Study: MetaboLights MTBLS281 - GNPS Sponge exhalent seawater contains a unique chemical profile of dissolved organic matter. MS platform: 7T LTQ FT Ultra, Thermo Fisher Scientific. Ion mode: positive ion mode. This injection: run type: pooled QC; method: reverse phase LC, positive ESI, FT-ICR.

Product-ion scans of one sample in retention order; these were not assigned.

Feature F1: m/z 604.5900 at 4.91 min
407.276|5 478.275|5 489.283|6 515.003|5 524.108|8 539.827|13 542.161|7 550.937|11 557.404|5 559.278|5 560.239|23 567.969|13 569.169|21 572.469|5 586.083|100 587.064|74 588.194|4 594.979|10 595.649|5

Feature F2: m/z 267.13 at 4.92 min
166.089|12 179.158|5 205.236|7 207.157|5 208.051|5 221.089|20 222.023|4 223.071|8 231.128|6 239.119|7 249.047|100 250.074|14 258.137|6

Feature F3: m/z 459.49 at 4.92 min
377.224|5 397.189|6 412.966|8 414.209|8 415.093|11 416.092|7 423.068|16 424.039|16 424.877|6 441.066|100 442.090|58 443.149|5

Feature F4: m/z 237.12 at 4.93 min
166.042|16 175.073|13 177.087|7 191.082|17 193.082|11 195.013|7 209.050|7 219.070|100 220.034|12

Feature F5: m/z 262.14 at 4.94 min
164.052|5 190.090|4 201.936|14 204.011|5 215.970|30 217.105|5 218.073|23 218.993|21 220.136|13 225.992|5 230.139|8 231.149|6 233.138|5 234.088|17 243.249|10 244.079|100 245.067|39 247.163|6

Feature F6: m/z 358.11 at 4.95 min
295.204|5 296.139|6 311.998|12 313.195|9 314.047|8 322.035|15 322.906|9 330.090|7 339.169|30 340.026|100 341.021|33

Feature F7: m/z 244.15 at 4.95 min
124.019|4 125.096|5 165.055|7 168.121|16 170.185|6 180.111|5 182.072|34 184.071|13 184.980|9 186.135|5 193.794|7 198.080|25 200.081|7 202.188|5 208.057|13 209.165|4 212.044|7 215.985|7 226.098|100 227.128|26 229.042|4 234.784|4

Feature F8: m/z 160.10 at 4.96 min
97.917|11 115.982|5 142.028|100

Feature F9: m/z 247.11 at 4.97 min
201.007|6 203.196|6 205.080|4 219.074|5 229.022|100 230.098|9

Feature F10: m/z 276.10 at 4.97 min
158.134|5 175.046|5 188.024|7 202.140|7 216.089|15 217.055|10 218.104|7 230.144|20 231.020|5 232.110|20 233.113|6 234.087|9 240.273|11 248.060|11 257.209|7 258.157|100 259.120|25 261.200|4 276.099|65

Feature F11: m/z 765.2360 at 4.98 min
296.235|5 325.241|7 347.015|5 373.401|6 393.351|5 395.105|5 407.956|5 434.095|10 436.106|5 523.020|4 530.343|5 561.376|7 601.034|5 631.934|4 665.214|5 685.158|9 694.158|6 703.157|10 712.882|8 719.420|9 721.177|50 722.290|7 728.785|14 729.764|10 730.315|6 746.210|9 747.209|100 748.267|7

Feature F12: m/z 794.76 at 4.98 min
266.053|6 336.717|5 363.087|6 368.172|8 382.373|11 396.097|6 432.354|12 456.135|14 465.373|8 469.518|6 509.400|6 558.383|10 565.449|6 573.258|6 631.159|11 642.975|8 688.433|8 730.378|6 732.618|13 737.920|7 741.245|12 750.308|7 750.986|11 753.361|13 757.980|5 764.309|6 776.133|100 777.129|44

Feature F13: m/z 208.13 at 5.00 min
102.956|14 107.036|5 130.911|100 134.101|5 148.956|56 151.967|8 162.127|10 162.995|5 164.179|6 166.028|9 166.982|5 179.984|13 190.061|67 191.059|21

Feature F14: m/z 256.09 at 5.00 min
75.970|6 84.110|7 102.005|65 103.027|15 130.110|6 150.010|93 161.905|4 164.109|6 170.046|7 180.086|12 180.892|5 182.008|100 195.024|5 196.183|6 210.063|6 211.123|5 212.083|5 213.997|6 220.190|7 222.203|4 223.031|8 224.092|6 228.067|6 237.081|28 238.137|79 239.031|12

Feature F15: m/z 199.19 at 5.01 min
92.928|5 96.936|10 98.048|5 101.053|5 107.072|7 111.039|6 113.907|4 124.920|6 138.982|15 153.070|22 155.105|4 157.007|10 158.026|35 163.006|23 167.010|7 171.052|12 181.046|100 181.955|17

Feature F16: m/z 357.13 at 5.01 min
311.087|12 313.075|10 320.130|4 321.096|12 329.116|7 338.243|18 339.067|100 340.129|31

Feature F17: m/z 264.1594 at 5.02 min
215.111|28 218.014|11 220.056|9 232.125|4 236.102|5 246.077|100 247.004|9

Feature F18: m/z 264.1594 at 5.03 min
201.086|4 216.145|4 219.053|11 220.072|5 221.060|32 222.995|5 229.221|4 237.193|9 247.128|100 248.066|22

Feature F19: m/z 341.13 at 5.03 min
279.124|8 281.204|5 295.076|11 296.138|5 297.076|8 305.111|11 312.183|4 313.053|5 322.198|10 323.043|100 324.059|22

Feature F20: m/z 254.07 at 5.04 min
83.929|12 102.002|100 103.072|14 129.966|9 147.945|5 161.952|13 169.974|6 179.953|36 180.974|9 194.057|8 195.047|5 208.052|5 209.017|6 210.074|6 211.062|6 211.885|4 219.059|4 222.106|19 236.111|47 237.026|54 238.009|6 246.094|5

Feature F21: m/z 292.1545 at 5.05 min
246.019|9 247.196|5 248.174|10 256.098|5 264.152|4 274.079|100 275.014|15

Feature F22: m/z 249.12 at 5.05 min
189.116|6 203.062|13 203.968|5 205.081|12 207.020|8 221.058|7 230.226|11 231.082|100 232.037|20

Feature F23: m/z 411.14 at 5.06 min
346.998|4 365.086|12 366.211|7 367.174|10 375.061|18 392.206|13 393.097|100 394.072|18

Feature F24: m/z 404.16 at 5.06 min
306.261|5 342.242|7 344.096|4 358.115|12 358.959|7 360.182|21 368.058|11 368.866|25 376.137|5 385.308|5 386.166|100 387.032|51

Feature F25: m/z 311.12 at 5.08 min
237.057|4 247.098|4 249.114|9 251.146|4 265.102|12 265.996|9 267.056|13 275.111|11 283.171|5 292.154|7 293.097|100 294.078|18

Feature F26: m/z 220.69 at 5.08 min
136.077|5 159.088|5 160.127|4 161.087|10 162.036|6 174.152|18 175.009|13 175.983|11 177.021|9 177.964|16 179.055|15 192.011|8 193.197|5 202.055|74 203.085|100 204.037|10 211.116|5

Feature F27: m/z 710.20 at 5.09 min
283.152|5 385.807|4 459.217|4 603.150|5 607.823|8 612.155|5 620.737|5 628.750|4 629.986|5 663.714|9 666.337|12 673.992|8 678.150|5 691.314|6 692.139|100 692.975|12 701.307|8

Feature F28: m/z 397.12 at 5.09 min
333.052|5 335.171|9 337.148|4 351.155|16 352.047|5 353.103|12 361.073|17 362.113|4 379.040|100 379.902|16

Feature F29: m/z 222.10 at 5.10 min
87.928|7 101.939|24 130.051|6 147.975|100 162.002|4 164.009|5 176.049|7 179.927|11 194.021|5 203.133|12 204.089|51 205.053|4

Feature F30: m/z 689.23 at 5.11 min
387.041|7 495.679|5 538.239|5 550.242|4 585.389|6 595.320|5 599.095|4 607.228|7 609.159|7 610.939|5 613.979|5 627.380|11 642.362|4 643.158|5 644.218|10 645.360|12 646.167|5 652.268|12 653.019|11 666.713|5 669.424|5 670.351|20 671.186|100 672.037|15 676.927|10 679.170|6
